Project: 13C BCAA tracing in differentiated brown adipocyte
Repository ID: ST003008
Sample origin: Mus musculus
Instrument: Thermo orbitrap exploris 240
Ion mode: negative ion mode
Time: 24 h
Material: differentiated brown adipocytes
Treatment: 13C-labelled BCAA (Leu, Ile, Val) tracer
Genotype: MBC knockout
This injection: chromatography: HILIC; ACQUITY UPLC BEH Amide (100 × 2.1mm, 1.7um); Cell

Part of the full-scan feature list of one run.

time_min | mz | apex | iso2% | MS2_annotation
0.31 | 202.0788 | 1.5e7 | - |
0.38 | 202.0788 | 6.8e6 | - |
0.53 | 255.2331 | 9.9e6 | - |
0.53 | 283.2644 | 7.1e6 | - |
0.53 | 146.9660 | 3.2e6 | - |
0.53 | 351.2204 | 1.8e6 | 42 |
0.54 | 265.1481 | 6.1e6 | - |
0.54 | 141.0170 | 4.8e6 | - |
0.54 | 473.2827 | 4.0e6 | 6 |
0.54 | 397.2263 | 2.7e6 | - |
0.54 | 116.9286 | 2.1e6 | - |
0.54 | 89.0244 | 2.1e6 | - | C3H5O3-
0.54 | 353.1999 | 1.6e6 | - |
0.54 | 227.9973 | 1.5e6 | - |
0.54 | 379.2518 | 1.3e6 | - |
0.54 | 309.1745 | 1.2e6 | - |
0.54 | 250.1450 | 4.9e6 | - |
0.54 | 155.0018 | 3.1e6 | - |
0.54 | 421.2029 | 1.5e6 | - |
0.55 | 202.0788 | 6.5e8 | - |
0.55 | 339.1994 | 6.6e7 | 4 |
0.55 | 485.2827 | 3.6e6 | - |
0.55 | 203.0743 | 3.1e6 | - |
0.55 | 407.1871 | 3.0e6 | 7 |
0.55 | 204.9465 | 2.4e6 | - |
0.55 | 213.9639 | 1.8e6 | 15 | C7H4NO3S2-
0.55 | 206.9436 | 1.5e6 | - |
0.55 | 325.1845 | 1.9e8 | 4 | C18H29O3S-
0.55 | 375.1728 | 1.9e6 | - |
0.55 | 441.2527 | 1.5e6 | - |
0.55 | 651.3763 | 1.4e6 | - | C36H59O6S2-
0.55 | 203.0857 | 1.1e6 | - |
0.56 | 311.1689 | 1.9e8 | 4 | C17H27O3S-
0.56 | 393.1715 | 2.5e6 | - | C19H30NaO5S-
0.56 | 637.3605 | 2.1e6 | - |
0.56 | 623.3449 | 1.8e6 | - | C34H55O6S2-
0.56 | 287.1431 | 1.4e6 | - |
0.56 | 183.0119 | 1.3e6 | - | C8H7O3S-
0.56 | 272.1194 | 1.1e6 | - |
0.58 | 297.1532 | 9.7e7 | 4 | C16H25O3S-
0.58 | 379.1558 | 1.5e6 | - | C18H28NaO5S-
0.59 | 309.1532 | 1.9e6 | - |
0.59 | 323.1689 | 1.6e6 | 19 | C18H27O3S-
0.59 | 280.1351 | 1.2e6 | - |
0.61 | 339.2325 | 2.2e7 | - |
0.61 | 273.1273 | 2.1e7 | - |
0.61 | 165.0409 | 7.1e6 | - |
0.61 | 242.0130 | 6.2e6 | 4 | C9H8NO5S-
0.61 | 359.0624 | 5.4e6 | 12 |
0.61 | 274.1253 | 1.8e6 | - |
0.61 | 295.1375 | 1.8e6 | - | C16H23O3S-
0.61 | 774.4340 | 1.1e6 | - |
0.62 | 313.0787 | 1.4e7 | - |
0.62 | 205.1598 | 8.7e6 | - |
0.62 | 367.2123 | 6.9e6 | - |
0.62 | 112.9880 | 4.2e6 | - |
0.62 | 314.0777 | 2.4e6 | - |
0.62 | 373.0449 | 1.8e6 | - |
0.62 | 315.0756 | 1.8e6 | - |
0.62 | 497.0766 | 1.7e6 | - |
0.64 | 170.9855 | 1.7e8 | 32 |
0.64 | 211.1129 | 5.5e6 | - |
0.64 | 355.2275 | 5.1e6 | - | C23H31O3-
0.64 | 267.1392 | 5.1e6 | - | C18H19O2-
0.64 | 423.0577 | 3.9e6 | - |
0.64 | 211.1340 | 1.8e6 | - |
0.64 | 119.9761 | 1.4e6 | - | C2H2NO3S-
0.64 | 255.9632 | 1.4e6 | - |
0.65 | 434.2659 | 9.1e7 | 3 |
0.65 | 374.2445 | 5.9e7 | - |
0.65 | 239.0598 | 3.1e7 | 11 |
0.65 | 437.2405 | 2.5e7 | - |
0.65 | 158.0612 | 8.1e6 | - | Indole-3-acetaldehyde, C10H9NO [M-H]-
0.65 | 410.2214 | 7.3e6 | - |
0.65 | 223.0284 | 6.3e6 | 7 |
0.65 | 240.0594 | 4.9e6 | - |
0.65 | 481.2021 | 4.7e6 | - | C31H29O5-
0.65 | 412.2186 | 2.5e6 | - |
0.65 | 202.0739 | 1.7e6 | - |
0.66 | 259.1116 | 2.3e6 | - |
0.68 | 116.9286 | 1.1e6 | - |
0.69 | 227.1078 | 2.8e7 | - |
0.69 | 239.1290 | 2.1e7 | - | C13H19O4-
0.69 | 165.0409 | 2.1e7 | - |
0.69 | 473.2181 | 1.9e7 | - |
0.69 | 119.9761 | 3.4e6 | - | C2H2NO3S-
0.69 | 272.0964 | 3.1e6 | - | C12H18NO4S-
0.69 | 449.1746 | 2.1e6 | - |
0.69 | 225.0078 | 1.1e6 | - |
0.69 | 461.3120 | 1.1e6 | - |
0.71 | 151.0401 | 5.5e6 | - |
0.71 | 185.1547 | 5.0e6 | - |
0.71 | 135.0452 | 4.4e6 | - |
0.71 | 199.0072 | 2.8e6 | - |
0.72 | 255.2330 | 2.1e8 | - |
0.72 | 283.2644 | 5.9e7 | - |
0.72 | 171.1391 | 5.5e7 | - |
0.72 | 429.2645 | 3.2e7 | - | C26H37O5-
0.72 | 153.9816 | 2.4e7 | - |
0.72 | 281.2488 | 2.2e7 | - |
0.72 | 227.2018 | 1.3e7 | - |
0.72 | 199.1705 | 7.3e6 | - |
0.72 | 351.2204 | 5.8e6 | - |
0.72 | 241.2175 | 5.5e6 | - |
0.72 | 490.3023 | 5.2e6 | - |
0.72 | 487.3278 | 4.2e6 | - |
0.72 | 121.0296 | 4.0e6 | - |
0.72 | 269.2487 | 2.8e6 | - |
0.72 | 110.9758 | 2.7e6 | - |
0.72 | 213.1860 | 2.0e6 | - |
0.72 | 80.9651 | 1.9e6 | - |
0.72 | 379.2520 | 1.9e6 | - |
0.72 | 177.0405 | 1.2e6 | - |
0.72 | 241.1447 | 1.2e6 | - |
0.74 | 337.2364 | 3.5e6 | - |
0.75 | 209.9491 | 1.6e7 | 14 |
0.75 | 146.9660 | 1.1e7 | - |
0.75 | 182.0459 | 1.0e7 | - |
0.75 | 316.9213 | 1.8e6 | - |
0.75 | 201.0257 | 1.8e6 | 14 |
0.75 | 356.1711 | 1.3e6 | - |
0.75 | 225.9267 | 1.1e6 | - |
0.75 | 217.0031 | 1.1e6 | - |
0.76 | 231.9436 | 2.1e6 | - |
0.76 | 244.8973 | 1.3e6 | - |
0.79 | 293.1761 | 3.4e6 | - | C17H25O4-
0.79 | 204.9812 | 1.3e6 | 3 | C6H5O6S-
0.81 | 157.1234 | 9.9e6 | - |
0.81 | 143.1078 | 2.5e6 | - |
0.82 | 135.0759 | 1.4e7 | - |
0.82 | 129.0558 | 5.7e6 | - |
0.82 | 163.0401 | 2.5e6 | - |
0.82 | 89.0244 | 1.5e6 | - | C3H5O3-
0.85 | 255.2330 | 1.8e7 | 1 |
0.85 | 202.9673 | 9.4e6 | 66 | C8H5Cl2O2-
0.85 | 351.2204 | 2.6e6 | 3 |
0.85 | 337.2363 | 1.1e6 | - |
0.87 | 227.2017 | 1.7e6 | - |
0.87 | 158.9773 | 1.1e6 | 67 |
0.89 | 220.0535 | 1.7e6 | - |
0.90 | 129.0558 | 4.1e7 | - |
0.92 | 199.1705 | 1.6e6 | - |
0.93 | 134.0727 | 1.2e7 | - |
0.93 | 122.9758 | 1.9e6 | - | C2H3O4S-
0.95 | 217.0790 | 3.1e6 | - |
0.95 | 220.0535 | 2.2e6 | - |
0.96 | 135.0759 | 3.2e8 | 1 |
0.96 | 141.0170 | 1.8e6 | - |
0.97 | 293.1412 | 4.4e6 | - |
0.97 | 209.9491 | 2.1e6 | - |
0.97 | 287.1210 | 1.8e6 | - |
0.99 | 129.0559 | 6.3e7 | 2 | C6H9O3-
0.99 | 134.0727 | 1.8e7 | - |
0.99 | 157.1234 | 2.9e6 | - | C9H17O2-
1.00 | 135.0759 | 3.3e8 | 1 |
1.02 | 347.0162 | 2.4e6 | 65 |
1.03 | 135.0732 | 1.5e6 | - |
1.05 | 202.0739 | 1.4e6 | - |
1.08 | 146.9660 | 3.9e6 | - |
1.08 | 129.0195 | 1.2e6 | - | C5H5O4-
1.09 | 203.0742 | 1.2e6 | - |
1.10 | 188.9450 | 1.3e6 | - |
1.13 | 273.9294 | 2.4e6 | 68 |
1.15 | 402.8892 | 6.4e6 | 44 |
1.15 | 202.0851 | 2.5e6 | - |
1.15 | 203.0743 | 1.4e6 | - |
1.15 | 246.9103 | 1.3e6 | 104 |
1.15 | 202.0707 | 1.2e6 | - |
1.16 | 188.9516 | 3.1e8 | 66 | C7H3Cl2O2-
1.16 | 144.9618 | 2.3e7 | 65 |
1.16 | 380.9072 | 7.1e6 | 47 |
1.16 | 378.9102 | 5.4e6 | - |
1.16 | 400.8922 | 4.7e6 | 3 |
1.16 | 209.9491 | 2.6e6 | - |
1.16 | 148.9559 | 2.3e6 | - |
1.16 | 284.9397 | 1.4e6 | - |
1.18 | 202.0788 | 3.5e8 | - |
1.18 | 192.9457 | 3.5e7 | - |
1.18 | 122.9759 | 9.0e6 | - | C2H3O4S-
1.18 | 80.9168 | 8.8e6 | - |
1.18 | 190.9428 | 1.3e6 | - |
1.18 | 365.0197 | 1.1e6 | - |
1.19 | 120.0569 | 2.7e7 | - |
1.19 | 78.9189 | 1.2e7 | - |
1.19 | 134.0726 | 4.5e6 | - |
1.19 | 235.0824 | 2.1e6 | - | C9H15O7-
1.19 | 163.8965 | 1.1e6 | - |
1.21 | 135.0760 | 9.6e7 | - |
1.21 | 202.0725 | 3.1e6 | - |
1.21 | 190.9434 | 1.7e6 | - |
1.22 | 202.0739 | 3.0e6 | - |
1.22 | 119.0536 | 2.6e6 | - |
1.24 | 78.9189 | 8.7e6 | - |
1.26 | 120.0569 | 1.3e8 | - |
1.26 | 129.0558 | 2.4e7 | - |
1.26 | 115.0402 | 1.5e7 | 1 | C5H7O3-
1.26 | 146.9660 | 3.3e6 | - |
1.28 | 135.0759 | 1.4e8 | - |
1.28 | 134.0726 | 7.0e6 | - |
1.28 | 80.9169 | 4.4e6 | - |
1.29 | 115.0402 | 1.5e7 | 1 | C5H7O3-
1.31 | 119.0536 | 4.7e6 | - |
1.32 | 122.9758 | 1.2e7 | - | C2H3O4S-
1.32 | 276.1454 | 6.4e6 | - |
1.32 | 202.9673 | 3.6e6 | - |
1.32 | 146.9660 | 3.5e6 | - |
1.32 | 204.9643 | 2.5e6 | - |
1.34 | 135.0759 | 1.4e8 | - |
1.34 | 129.0558 | 2.6e7 | - |
1.35 | 115.0402 | 1.3e7 | - | C5H7O3-
1.35 | 134.0726 | 7.2e6 | - |
1.38 | 122.9758 | 1.3e7 | 4 | C2H3O4S-
1.41 | 89.0244 | 1.5e6 | - | C3H5O3-
1.42 | 223.0824 | 9.5e6 | 1 | C8H15O7-
1.42 | 353.0197 | 1.3e6 | 69 |
1.44 | 146.9660 | 3.8e6 | - |
1.45 | 119.0536 | 4.2e6 | - |
1.50 | 120.0569 | 1.1e8 | - |
1.50 | 331.9980 | 1.1e6 | 74 |
1.54 | 141.0170 | 1.3e6 | - |
1.56 | 122.9758 | 1.0e7 | - | C2H3O4S-
1.56 | 144.9618 | 9.9e6 | - |
1.57 | 119.0536 | 4.1e6 | - |
1.63 | 170.9969 | 8.2e6 | 3 | C3H7O6S-
1.63 | 380.9073 | 1.8e6 | - |
1.64 | 378.9102 | 1.6e6 | - |
1.64 | 188.9560 | 1.2e6 | - |
1.66 | 189.9550 | 1.1e7 | 67 |
1.67 | 144.9618 | 1.0e7 | - |
1.67 | 146.9589 | 6.6e6 | - |
1.67 | 119.0536 | 3.9e6 | - |
1.67 | 133.0507 | 1.2e6 | - |
1.69 | 404.8863 | 1.7e6 | - |
1.69 | 202.0736 | 1.2e6 | - |
1.70 | 120.0569 | 8.0e7 | - |
1.70 | 146.9660 | 3.6e6 | - |
1.70 | 209.9491 | 1.7e6 | - |
1.72 | 270.9549 | 2.0e6 | - |
1.73 | 146.9589 | 5.3e6 | - |
1.73 | 272.9519 | 1.3e6 | - |
1.74 | 122.9758 | 8.6e6 | - | C2H3O4S-
1.74 | 133.0507 | 2.1e6 | - |
1.77 | 141.0170 | 2.8e6 | - |
1.79 | 155.0018 | 1.7e6 | - |
1.80 | 122.9758 | 7.3e6 | - | C2H3O4S-
1.92 | 141.0170 | 3.4e6 | 1 |
1.94 | 304.0789 | 3.5e6 | 1 |
1.96 | 277.0598 | 4.3e6 | 32 |
1.98 | 193.0718 | 1.9e6 | - | C7H13O6-
1.99 | 166.0510 | 3.9e6 | - | Pyridoxal, C8H9NO3 [M-H]-
1.99 | 232.9248 | 2.4e6 | - |
1.99 | 155.0018 | 2.3e6 | - |
1.99 | 210.9737 | 2.0e6 | - |
1.99 | 135.0452 | 1.5e6 | - |
2.01 | 241.0831 | 1.4e7 | 1 |
2.01 | 301.1044 | 9.6e6 | 1 | C12H17N2O7-
2.01 | 172.9579 | 8.0e6 | - |
2.01 | 356.1030 | 1.8e6 | 4 |
2.01 | 267.1087 | 1.6e6 | - | C10H19O8-
2.01 | 157.0870 | 1.5e6 | - | C8H13O3-
2.01 | 116.9286 | 1.4e6 | - |
2.01 | 232.9792 | 1.2e6 | - |
2.01 | 314.9281 | 1.2e6 | - |
2.01 | 154.9474 | 1.2e6 | - |
2.02 | 202.0788 | 9.6e7 | - |
2.02 | 242.1763 | 5.2e6 | - | C13H24NO3-
2.02 | 255.2331 | 2.6e6 | - |
2.02 | 283.2645 | 1.5e6 | - |
2.02 | 113.0245 | 1.2e6 | - |
2.03 | 151.0613 | 5.4e7 | - |
2.03 | 191.0733 | 1.4e7 | - |
2.03 | 190.0770 | 3.9e6 | 26 |
2.06 | 91.0401 | 6.3e6 | - | C3H7O3-
2.06 | 151.0070 | 3.6e6 | 4 | C4H7O4S-
2.06 | 111.0201 | 3.3e6 | - |
2.06 | 148.0616 | 1.5e6 | - | C5H10NO4-
2.06 | 211.0280 | 1.2e6 | - |
2.08 | 122.9758 | 7.9e6 | - | C2H3O4S-
2.08 | 89.0244 | 5.8e6 | - |
2.08 | 75.0088 | 1.2e6 | - |
2.09 | 132.9963 | 1.9e6 | - | C4H5O3S-
2.11 | 225.0437 | 5.3e6 | 3 | C7H13O6S-
2.12 | 89.0244 | 6.2e6 | - |
2.12 | 193.0538 | 1.7e6 | - | C7H13O4S-
2.12 | 75.0088 | 1.4e6 | - |
2.13 | 91.0401 | 6.6e6 | - | C3H7O3-
2.15 | 179.0350 | 1.9e7 | 1 |
2.15 | 121.0296 | 6.2e6 | - | C7H5O2-
2.16 | 254.9612 | 1.6e6 | - |
2.16 | 87.0088 | 1.6e6 | - | C3H3O3-
2.16 | 131.0351 | 1.3e6 | - |
2.19 | 227.0675 | 8.0e6 | 1 |
2.19 | 165.0557 | 3.4e6 | - | C9H9O3-
2.21 | 287.0887 | 4.0e6 | 1 |
2.23 | 121.0296 | 1.1e7 | 1 | C7H5O2-
2.25 | 170.9969 | 5.8e7 | 4 | C3H7O6S-
2.31 | 121.0296 | 1.0e7 | - |
2.32 | 122.9758 | 4.6e6 | - | C2H3O4S-
2.32 | 263.0442 | 3.9e6 | 32 | C9H12ClN2O5-
2.34 | 290.0632 | 3.5e6 | - |
2.35 | 179.0351 | 1.3e7 | - |
2.38 | 146.9660 | 1.4e6 | - |
2.39 | 137.9867 | 2.7e6 | - |
2.42 | 112.9879 | 1.8e6 | 8 |
2.42 | 180.0337 | 1.5e6 | - |
2.45 | 87.0088 | 4.1e6 | - | C3H3O3-
2.46 | 141.0170 | 3.0e6 | - |
2.47 | 183.0437 | 1.2e7 | 5 |
2.47 | 137.0916 | 2.8e6 | - |
2.47 | 155.0018 | 1.9e6 | - |
2.47 | 146.9660 | 1.8e6 | - |
2.47 | 182.0403 | 1.4e6 | - |
2.50 | 179.0353 | 7.5e6 | - |
2.53 | 87.0087 | 7.6e7 | 4 | C3H3O3-
2.54 | 137.9867 | 4.7e6 | - |
2.54 | 112.9881 | 1.8e6 | - |
2.56 | 146.9660 | 2.4e6 | - |
2.57 | 87.0087 | 2.1e8 | 1 | C3H3O3-
2.57 | 171.9864 | 1.4e6 | - |
2.58 | 87.0087 | 2.6e8 | 1 |
2.58 | 179.0352 | 7.6e6 | - |
2.61 | 87.0088 | 3.2e8 | 1 |
2.61 | 165.0557 | 1.2e6 | - | C9H9O3-
2.63 | 202.0788 | 1.6e8 | - |
2.63 | 203.0822 | 2.3e7 | - |
2.64 | 87.0087 | 3.3e8 | 1 |
2.64 | 197.0069 | 8.2e6 | - |
2.64 | 179.0352 | 4.4e6 | - |
2.64 | 90.0188 | 1.4e6 | - |
2.66 | 209.9491 | 1.8e6 | - |
2.67 | 171.9864 | 1.5e6 | - |
2.67 | 202.0837 | 1.3e6 | - |
2.69 | 169.0119 | 1.4e6 | - |
2.69 | 131.0714 | 1.2e6 | - | C6H11O3-
2.70 | 137.0916 | 5.9e6 | - |
2.70 | 137.9867 | 5.2e6 | - |
2.72 | 183.0437 | 5.7e6 | - |
2.72 | 141.0170 | 1.2e6 | - |
2.74 | 171.9864 | 1.5e6 | - |
2.77 | 87.0087 | 2.4e8 | - | C3H3O3-
2.77 | 155.0018 | 1.3e6 | - |
2.79 | 87.0087 | 2.2e8 | - |
2.79 | 137.9867 | 4.7e6 | - |
2.83 | 197.0069 | 6.8e6 | - |
2.83 | 146.9660 | 2.7e6 | - |
2.86 | 265.0567 | 3.3e6 | 2 | C9H13O9-
2.86 | 171.9864 | 1.4e6 | - |
2.88 | 209.9491 | 2.5e6 | - |
2.89 | 87.0087 | 1.6e8 | - |
2.92 | 87.0088 | 1.1e8 | - |
2.92 | 169.0119 | 1.7e6 | - |
2.93 | 333.0918 | 1.1e6 | 5 | C16H17N2O4S-
2.95 | 87.0087 | 7.6e7 | - |
2.95 | 231.0641 | 1.8e6 | 36 |
2.96 | 197.0317 | 1.1e7 | 1 | C6H5N4O4-
2.99 | 255.1087 | 1.4e7 | 2 | C9H19O8-
3.00 | 122.0726 | 3.0e6 | - |
3.01 | 76.0396 | 2.0e6 | - |
3.04 | 122.0726 | 5.3e6 | - |
3.05 | 163.0612 | 4.5e6 | - | C6H11O5-
3.05 | 195.0875 | 4.1e6 | - | C7H15O6-
3.05 | 155.0018 | 2.4e6 | - |
3.07 | 146.9660 | 2.2e6 | - |
3.08 | 141.0170 | 3.7e6 | - |
3.09 | 89.0244 | 1.8e6 | - | C3H5O3-
3.12 | 307.1124 | 4.4e6 | 4 |
3.14 | 141.0175 | 3.5e6 | - |
3.14 | 155.0018 | 2.7e6 | - |
3.15 | 149.0456 | 1.1e6 | - |
3.16 | 87.0088 | 8.9e6 | - |
3.16 | 124.9915 | 3.0e6 | 4 |
3.16 | 146.9660 | 2.5e6 | - |
3.16 | 201.0257 | 1.3e6 | 15 |
3.16 | 217.0031 | 1.3e6 | - |
3.19 | 213.0173 | 1.3e6 | - | C6H10ClO6-
3.23 | 94.9251 | 1.9e6 | - |
3.23 | 119.9470 | 1.2e6 | - |
3.25 | 209.9491 | 7.3e6 | 14 |
3.25 | 305.0968 | 2.0e6 | 4 | C15H17N2O3S-
3.26 | 213.0172 | 3.4e6 | 32 | C6H10ClO6-
3.27 | 92.9280 | 4.0e6 | - |
3.27 | 94.9251 | 2.7e6 | - |
3.27 | 182.9301 | 2.2e6 | 44 |
3.27 | 199.0380 | 2.1e6 | 32 |
3.31 | 306.0581 | 4.2e6 | 1 |
3.31 | 127.0168 | 1.4e6 | 33 |
3.33 | 202.0788 | 6.8e7 | - |
3.33 | 279.0390 | 5.4e7 | 32 |
3.33 | 243.0623 | 3.9e6 | - |
3.38 | 343.0884 | 7.0e6 | 35 |
3.38 | 201.0537 | 6.4e6 | 33 |
3.38 | 307.1124 | 5.9e6 | 4 | C15H19N2O3S-
3.38 | 140.9759 | 1.5e6 | - |
3.38 | 215.0329 | 1.2e6 | 34 |
3.40 | 195.9762 | 1.2e6 | - |
3.43 | 70.9461 | 1.7e6 | - |
3.43 | 142.9730 | 1.7e6 | - |
3.44 | 72.9431 | 1.3e6 | - |
3.45 | 140.9759 | 1.7e6 | - |
3.45 | 165.0768 | 1.2e6 | - | C6H13O5-
